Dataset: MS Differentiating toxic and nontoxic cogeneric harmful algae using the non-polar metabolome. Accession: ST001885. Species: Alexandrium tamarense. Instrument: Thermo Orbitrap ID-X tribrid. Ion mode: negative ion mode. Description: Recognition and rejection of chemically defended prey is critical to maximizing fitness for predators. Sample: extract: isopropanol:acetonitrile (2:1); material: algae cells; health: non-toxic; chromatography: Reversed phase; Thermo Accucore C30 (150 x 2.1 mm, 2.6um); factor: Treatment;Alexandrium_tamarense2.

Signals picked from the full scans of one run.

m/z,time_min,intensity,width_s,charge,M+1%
611.489,5.66,6.4e5,4,1,34
805.620,5.66,2.8e5,5,-,-
1231.973,5.66,2.3e5,4,1,62
735.687,5.66,1.5e5,7,-,-
1205.974,5.67,3.3e5,5,1,71
691.661,5.67,1.9e5,8,1,48
691.552,5.67,1.8e5,4,1,50
750.550,5.67,1.6e5,9,-,-
1353.831,5.67,1.6e5,5,1,89
841.656,5.67,1.4e5,8,-,-
871.646,5.67,1.2e5,6,-,-
759.626,5.68,2.6e5,4,1,45
745.578,5.69,5.9e5,3,1,53
737.536,5.69,3.7e5,4,1,41
691.599,5.69,3.2e5,4,1,48
847.646,5.69,2.8e5,5,1,66
551.506,5.69,2.2e5,8,1,46
747.687,5.69,1.7e5,3,1,40
661.505,5.69,1.2e5,4,-,-
807.578,5.70,5.5e5,4,1,51
751.584,5.70,4.2e5,4,1,40
293.176,5.70,3.5e5,23,-,-
1006.003,5.70,3.4e5,4,1,70
595.542,5.70,3.1e5,3,1,38
708.578,5.70,2.7e5,4,1,45
705.677,5.70,2.2e5,4,1,51
985.474,5.70,2.0e5,4,1,80
721.671,5.70,1.5e5,7,1,66
1088.664,5.70,1.3e5,9,1,97
1247.311,5.71,3.1e5,4,1,111
515.472,5.71,2.6e5,4,1,39
703.661,5.71,2.3e5,6,1,69
593.487,5.71,2.2e5,3,1,46
547.399,5.71,1.7e5,4,-,-
687.520,5.71,1.6e5,3,1,46
869.629,5.71,1.4e5,5,-,-
663.629,5.72,7.4e5,4,1,48
731.528,5.72,5.6e5,4,1,57
705.512,5.72,3.6e5,6,1,56
565.405,5.72,2.3e5,4,-,-
781.543,5.72,2.2e5,5,1,55
896.509,5.72,1.9e5,3,1,37
591.404,5.72,1.9e5,3,-,-
639.477,5.72,1.9e5,4,1,47
717.615,5.72,1.3e5,6,-,-
727.508,5.72,1.2e5,3,-,-
634.622,5.73,2.7e5,8,-,-
891.578,5.73,2.2e5,5,1,46
767.571,5.73,1.9e5,3,1,51
845.588,5.73,1.5e5,6,1,56
1490.058,5.73,1.2e5,3,1,110
1626.064,5.74,1.7e5,3,1,136
173.435,5.74,1.7e5,5,-,-
1600.047,5.74,1.3e5,3,1,98
1466.973,5.74,1.3e5,6,-,-
937.534,5.74,1.5e5,7,1,88
1832.050,5.75,2.4e5,4,1,160
723.484,5.75,1.3e5,7,-,-
973.512,5.76,4.1e5,6,1,78
799.515,5.76,1.9e5,4,1,44
1673.917,5.76,1.6e5,4,1,64
1000.529,5.76,1.5e5,4,1,76
628.552,5.76,1.2e5,6,1,40
848.348,5.77,3.8e5,4,1,41
773.499,5.77,1.9e5,3,1,44
1119.515,5.78,1.8e5,6,1,84
705.579,5.79,7.6e5,4,1,45
705.512,5.79,1.3e5,2,-,-
724.519,5.81,4.6e5,4,1,46
600.512,5.81,2.4e5,6,-,-
1549.084,5.81,2.0e5,4,1,85
757.543,5.81,1.5e5,4,-,-
778.560,5.81,1.4e5,6,1,57
678.529,5.82,5.3e5,4,1,46
715.532,5.83,2.5e5,6,1,48
799.582,5.83,2.1e5,6,1,48
988.709,5.83,2.1e5,6,1,88
749.605,5.84,4.4e5,6,1,51
789.565,5.84,4.2e5,5,-,-
749.499,5.85,5.9e5,4,1,47
748.503,5.85,1.4e5,5,-,-
653.584,5.86,2.4e5,5,1,46
750.550,5.86,1.6e5,6,1,62
921.503,5.86,1.4e5,6,1,70
1258.005,5.86,5.2e5,4,1,101
775.621,5.86,3.5e5,5,1,50
967.508,5.86,3.4e5,4,1,64
825.604,5.86,2.1e5,9,1,69
1576.047,5.86,2.0e5,3,1,76
790.568,5.86,2.0e5,4,-,-
821.630,5.86,1.6e5,4,1,46
1284.005,5.86,1.6e5,3,1,69
1257.008,5.86,1.6e5,4,-,-
192.989,5.86,1.3e5,38,-,-
505.011,5.86,1.2e5,22,-,-
551.517,5.87,2.5e5,4,1,36
627.476,5.87,1.6e5,3,1,41
637.505,5.88,3.9e5,3,1,35
397.889,5.88,1.2e5,7,-,-
159.975,5.89,2.9e5,8,-,-
174.956,5.89,1.9e5,27,-,-
672.534,5.89,1.6e5,5,1,45
308.998,5.89,1.4e5,33,-,-
790.569,5.89,1.3e5,2,-,-
1124.713,5.89,1.2e5,3,-,-
777.600,5.90,1.9e5,4,1,64
907.667,5.90,1.6e5,4,1,51
495.443,5.90,1.2e5,4,-,-
830.592,5.91,7.5e5,5,1,52
156.981,5.91,1.2e5,7,-,-
707.527,5.92,4.8e5,4,1,44
291.008,5.92,1.5e5,33,-,-
699.568,5.92,1.3e5,6,1,48
591.535,5.92,1.3e5,8,1,42
1033.666,5.93,1.9e5,4,1,60
706.531,5.93,1.4e5,4,-,-
1346.750,5.94,1.8e5,4,1,99
1382.749,5.95,2.5e5,7,1,73
709.562,5.95,1.7e5,5,1,30
487.020,5.95,1.6e5,19,-,-
391.001,5.95,1.4e5,44,-,-
355.019,5.96,1.4e5,34,-,-
986.707,5.97,1.6e5,4,1,88
259.002,5.97,1.4e5,23,-,-
373.010,5.98,1.7e5,22,-,-
627.346,5.99,1.6e5,5,2,71
1255.701,5.99,5.2e5,6,1,76
677.645,5.99,1.8e5,7,-,-
809.609,5.99,1.8e5,7,1,60
679.552,5.99,1.6e5,4,1,43
817.657,6.00,4.5e5,7,1,62
345.104,6.00,2.3e5,14,-,-
341.004,6.00,1.7e5,32,-,-
1145.730,6.00,1.3e5,5,1,76
663.629,6.01,3.5e5,19,1,53
721.671,6.01,1.2e5,18,1,48
633.619,6.02,7.1e5,12,1,51
731.528,6.02,2.1e5,6,1,51
647.634,6.02,2.1e5,6,1,44
761.703,6.02,1.8e5,11,-,-
843.672,6.02,1.5e5,6,1,64
716.552,6.03,4.6e5,6,-,-
785.536,6.03,4.4e5,6,1,45
667.515,6.03,2.5e5,4,1,38
995.576,6.04,6.9e5,5,1,78
299.099,6.04,3.8e5,17,-,-
212.911,6.05,1.2e5,23,-,-
749.605,6.07,1.4e5,6,-,-
493.427,6.07,1.3e5,5,1,35
719.594,6.09,4.8e5,6,1,59
1147.713,6.10,4.3e5,5,1,73
248.961,6.10,4.2e5,9,-,-
791.616,6.11,2.9e5,5,1,67
605.551,6.11,1.4e5,11,-,-
724.487,6.11,1.3e5,7,-,-
728.539,6.11,2.0e5,3,-,-
1003.485,6.11,1.7e5,5,1,81
823.646,6.11,1.5e5,5,1,71
423.007,6.11,1.4e5,32,-,-
883.667,6.12,6.7e5,4,1,53
654.500,6.12,2.2e5,4,-,-
670.563,6.12,2.2e5,4,1,42
693.531,6.13,4.4e5,4,1,46
629.547,6.13,4.2e5,5,1,41
638.553,6.13,3.3e5,4,1,49
1180.117,6.13,3.1e5,3,1,96
566.551,6.13,2.7e5,4,1,43
873.662,6.13,2.2e5,5,1,61
819.672,6.13,1.3e5,8,1,49
762.548,6.13,1.2e5,3,-,-
847.631,6.13,1.2e5,6,-,-
723.484,6.14,3.0e5,7,-,-
899.677,6.14,1.9e5,8,1,53
724.539,6.14,1.9e5,8,1,46
898.580,6.15,3.1e5,5,1,49
733.557,6.15,1.4e5,3,1,55
1431.879,6.16,1.8e5,6,-,-
1797.165,6.16,1.2e5,3,1,107
723.535,6.17,3.3e5,6,-,-
1576.131,6.17,2.8e5,5,1,136
749.499,6.18,2.2e5,8,-,-
599.529,6.18,2.0e5,6,1,41
158.975,6.19,7.0e5,4,-,-
1334.750,6.19,2.6e5,6,1,79
1396.766,6.19,2.4e5,6,1,76
677.545,6.19,2.1e5,8,1,42
1432.883,6.19,1.7e5,5,-,-
1001.543,6.20,2.6e5,6,1,77
1082.560,6.20,1.7e5,6,1,54
173.435,6.20,1.5e5,7,-,-
1147.546,6.20,1.4e5,6,1,98
1125.549,6.21,7.2e5,4,1,76
810.556,6.21,4.6e5,5,1,66
764.566,6.21,4.2e5,6,1,53
707.527,6.21,3.3e5,6,1,51
686.549,6.21,1.4e5,4,-,-
933.683,6.22,6.3e5,6,1,63
775.515,6.22,1.9e5,5,1,67
1011.715,6.23,1.3e5,5,-,-
935.518,6.24,6.7e5,6,1,63
881.508,6.24,3.8e5,5,1,86
959.699,6.24,2.4e5,4,1,66
1048.685,6.24,1.4e5,4,-,-
1321.329,6.25,2.2e5,4,1,117
715.646,6.25,1.5e5,4,1,59
996.676,6.27,3.5e5,4,1,67
1047.682,6.27,1.5e5,5,-,-
692.340,6.28,2.1e5,4,1,30
1954.063,6.28,1.5e5,4,1,120
828.657,6.28,1.4e5,6,1,56
771.615,6.29,1.9e5,12,1,63
1945.977,6.31,3.1e5,4,1,149
1071.473,6.32,2.2e5,4,1,76
1656.030,6.33,6.3e5,4,1,116
977.462,6.33,3.9e5,4,1,78
827.514,6.33,3.0e5,4,1,62
1119.491,6.33,1.2e5,2,1,58
1123.465,6.33,1.2e5,6,1,85
791.616,6.34,2.1e5,4,1,43
825.531,6.35,5.3e5,6,1,56
756.547,6.35,3.8e5,4,-,-
1124.717,6.35,1.8e5,3,-,-
824.535,6.35,1.5e5,6,-,-
1123.713,6.35,1.4e5,5,-,-
509.459,6.35,1.2e5,4,-,-
731.528,6.36,2.4e5,4,1,53
1481.895,6.36,1.2e5,4,1,101
900.681,6.36,1.2e5,4,-,-
931.500,6.37,3.6e5,4,1,64
813.598,6.37,1.3e5,4,-,-
1147.746,6.38,5.1e5,4,1,89
1281.832,6.38,4.6e5,4,1,85
818.592,6.38,4.3e5,5,1,60
1956.065,6.38,2.5e5,3,1,67
851.641,6.39,1.6e5,5,1,56
1348.766,6.39,1.3e5,4,-,-
1079.559,6.40,4.7e5,4,1,94
1125.549,6.40,2.2e5,3,1,104
1978.144,6.41,5.1e5,3,1,136
1071.715,6.41,2.7e5,5,-,-
1114.815,6.41,1.3e5,8,1,88
1255.797,6.41,1.3e5,4,-,-
170.833,6.42,1.7e5,4,-,-
1141.685,6.43,2.7e5,4,1,74
1001.543,6.43,2.3e5,5,1,61
1094.802,6.43,1.3e5,5,1,73
815.626,6.44,6.0e5,4,1,54
1031.439,6.44,4.2e5,6,1,70
1072.719,6.44,2.0e5,4,-,-
1254.793,6.44,1.8e5,4,-,-
833.652,6.45,7.7e5,4,1,54
1210.006,6.45,7.7e5,2,1,62
1407.879,6.45,5.9e5,3,1,80
859.667,6.45,5.7e5,3,1,60
773.630,6.45,4.3e5,10,1,53
725.499,6.45,4.2e5,3,1,44
722.594,6.45,4.2e5,4,1,52
719.532,6.45,3.2e5,3,1,55
1236.004,6.45,3.1e5,3,1,51
691.661,6.45,1.9e5,12,-,-
843.672,6.45,1.4e5,10,1,78
724.503,6.45,1.3e5,3,-,-
883.613,6.45,1.2e5,3,-,-
823.646,6.46,2.7e5,4,1,65
1307.847,6.46,2.5e5,4,1,82
647.634,6.46,2.5e5,9,1,44
1025.586,6.46,1.9e5,6,1,57
173.435,6.46,1.8e5,13,-,-
551.542,6.46,1.8e5,10,-,-
975.682,6.46,1.4e5,3,-,-
1069.757,6.46,1.3e5,11,1,39
943.688,6.46,1.2e5,8,-,-
750.706,6.46,1.2e5,9,-,-
719.583,6.47,7.3e5,4,1,49
613.504,6.47,5.3e5,3,1,38
1236.021,6.47,4.3e5,3,1,66
1047.715,6.47,4.1e5,4,1,57
1262.020,6.47,2.9e5,3,1,93
849.662,6.47,2.6e5,4,1,62
973.666,6.47,2.5e5,3,1,56
619.567,6.47,2.4e5,9,1,41
579.535,6.47,2.1e5,8,-,-
677.645,6.47,2.1e5,12,-,-
919.689,6.47,1.7e5,7,-,-
1521.108,6.47,1.7e5,2,-,-
481.463,6.47,1.6e5,6,-,-
692.664,6.47,1.4e5,8,-,-
1005.509,6.47,1.4e5,3,-,-
294.179,6.47,1.3e5,10,-,-
1455.912,6.47,5.2e5,4,1,109
713.528,6.47,1.6e5,4,1,48
895.704,6.47,1.5e5,8,-,-
1208.028,6.47,1.4e5,2,1,94
946.707,6.47,1.2e5,7,-,-
743.677,6.48,2.6e5,4,1,53
629.491,6.48,1.8e5,4,-,-
876.626,6.48,1.8e5,4,1,55
1003.713,6.48,1.3e5,3,1,48
565.556,6.48,1.3e5,12,-,-
869.688,6.49,3.7e5,8,1,64
1288.036,6.49,3.3e5,4,1,76
1004.506,6.49,2.9e5,5,-,-
248.961,6.49,2.9e5,7,-,-
1234.044,6.49,2.8e5,4,1,75
751.515,6.49,2.7e5,7,1,59
745.599,6.49,2.2e5,5,1,65
745.708,6.49,2.0e5,11,1,56
749.703,6.49,1.9e5,9,-,-
747.687,6.49,1.3e5,11,1,60
771.615,6.49,1.2e5,3,-,-
705.677,6.50,7.1e5,14,1,49
809.575,6.50,4.7e5,5,1,62
825.641,6.50,3.7e5,4,1,66
851.677,6.50,3.0e5,6,-,-
755.539,6.50,2.6e5,3,1,64
761.703,6.50,2.3e5,12,1,60
983.539,6.50,1.9e5,2,-,-
808.578,6.50,1.5e5,4,-,-
543.504,6.50,1.5e5,4,-,-
467.448,6.50,1.3e5,11,-,-
1013.686,6.50,1.2e5,7,-,-
951.709,6.51,7.1e5,6,1,66
877.608,6.51,4.0e5,4,1,47
799.646,6.51,3.9e5,9,1,53
1262.036,6.51,3.0e5,4,1,73
945.704,6.51,2.0e5,7,-,-
721.599,6.51,1.8e5,3,-,-
1085.644,6.51,1.8e5,3,1,69
665.536,6.51,1.5e5,3,-,-
947.720,6.51,1.4e5,7,1,78
1039.602,6.51,1.3e5,3,1,80
801.662,6.52,5.9e5,3,1,56
779.616,6.52,1.7e5,3,1,57
715.573,6.52,1.5e5,4,1,48
709.543,6.53,6.5e5,4,1,49
623.573,6.53,5.7e5,3,1,43
791.583,6.53,5.4e5,3,1,47
825.662,6.53,4.7e5,7,-,-
563.540,6.53,1.9e5,8,-,-
921.704,6.53,1.6e5,6,-,-
819.745,6.53,1.4e5,12,1,60
969.704,6.53,1.2e5,8,-,-
961.638,6.54,5.9e5,3,1,83
885.683,6.54,4.6e5,3,1,52
907.602,6.54,3.3e5,4,1,58
835.590,6.54,2.6e5,3,1,70
1099.713,6.54,2.1e5,3,1,81
960.641,6.54,2.0e5,3,-,-
769.580,6.54,1.9e5,4,1,54
911.699,6.54,1.9e5,4,1,80
922.708,6.54,1.8e5,4,-,-
708.547,6.54,1.8e5,4,-,-
1084.729,6.54,1.8e5,4,1,89
549.527,6.54,1.7e5,11,1,36
789.734,6.54,1.4e5,12,1,54
1063.702,6.54,1.2e5,9,1,52
731.692,6.54,1.2e5,11,1,66
721.672,6.54,1.2e5,7,1,56
293.176,6.55,4.8e5,13,-,-
733.543,6.55,4.5e5,3,1,54
1395.349,6.55,4.4e5,3,1,119
345.104,6.55,3.1e5,10,-,-
763.719,6.55,2.0e5,13,-,-
1349.819,6.55,1.8e5,4,1,100
732.547,6.55,1.6e5,3,-,-
323.013,6.55,1.6e5,4,-,-
633.582,6.55,1.5e5,7,-,-
173.435,6.55,1.5e5,18,-,-
593.551,6.55,1.5e5,15,-,-
291.008,6.55,1.3e5,17,-,-
299.099,6.56,5.8e5,8,-,-
757.693,6.56,1.4e5,3,-,-
1005.741,6.56,1.2e5,4,1,60
804.754,6.56,1.2e5,4,-,-
1125.729,6.56,1.2e5,4,1,89
1469.929,6.56,1.2e5,3,1,105
876.380,6.57,1.7e5,4,1,42
777.734,6.57,1.3e5,12,1,79
1358.748,6.58,4.4e5,5,1,85
605.551,6.58,3.4e5,5,1,41
667.879,6.58,2.7e5,5,2,86
1339.770,6.58,2.3e5,4,-,-
1423.871,6.58,1.7e5,4,1,54
961.715,6.58,1.5e5,3,-,-
764.722,6.58,1.2e5,14,-,-
710.594,6.59,3.0e5,3,-,-
733.708,6.59,2.5e5,11,1,50
747.724,6.59,2.0e5,3,1,52
997.700,6.59,2.8e5,4,1,73
1071.715,6.60,3.7e5,3,1,57
1123.747,6.60,3.6e5,4,1,85
943.464,6.60,1.2e5,4,-,-
1205.896,6.61,1.6e5,3,1,84
845.688,6.61,1.2e5,5,1,64
866.339,6.62,7.1e5,3,1,41
971.495,6.62,2.1e5,3,-,-
1063.449,6.62,2.1e5,3,1,72
737.594,6.62,2.0e5,4,1,54
763.609,6.62,2.0e5,3,1,57
1025.587,6.62,1.8e5,4,1,86
